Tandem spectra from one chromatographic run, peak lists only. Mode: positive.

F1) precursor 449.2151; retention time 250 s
50.9039	21
405.2277	40
417.1908	100

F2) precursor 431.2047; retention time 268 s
57.0340	4
212.9733	6
264.0364	5
317.1736	11
374.6676	7
413.1935	7
431.1998	100

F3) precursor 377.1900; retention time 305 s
50.9949	3
93.0712	4
221.2157	4
251.2286	5
377.1922	100

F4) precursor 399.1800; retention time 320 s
66.0160	12
226.9939	14
303.0475	17
399.1746	100

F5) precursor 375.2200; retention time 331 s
50.0464	5
69.0705	6
72.9737	5
81.0702	10
82.0855	5
88.0877	7
93.0701	13
105.0698	7
129.0705	8
241.1978	7
337.8818	7
375.2153	100

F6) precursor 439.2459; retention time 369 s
58.0531	3
130.0344	3
184.0737	13
439.2462	100

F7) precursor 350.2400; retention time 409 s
69.0655	11
71.0857	11
74.9536	10
79.0545	11
89.9559	11
95.0857	13
111.0802	12
112.0826	10
161.0981	10
242.0261	11
281.7742	12
331.2576	10
338.6962	11
350.2389	100

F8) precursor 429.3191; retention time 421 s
89.0464	2
184.0735	11
205.0172	2
311.2937	2
429.3192	100

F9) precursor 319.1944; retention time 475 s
56.9653	11
69.9252	1
71.9521	2
278.0940	2
319.1945	100

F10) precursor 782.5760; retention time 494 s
86.0966	17
146.9819	11
184.0734	100

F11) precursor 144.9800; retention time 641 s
62.9295	24
103.9557	11
121.9662	100
144.9825	3

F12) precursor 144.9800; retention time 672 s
62.9295	20
103.9556	11
121.9663	100
144.9824	4

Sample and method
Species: Mus musculus
Acquired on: Q Exactive
Material: kidney
Method: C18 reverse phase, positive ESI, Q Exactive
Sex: female
Extract: methanol-water (1:1)
Title: ABX 3D Mouse Plates 17-21
MassIVE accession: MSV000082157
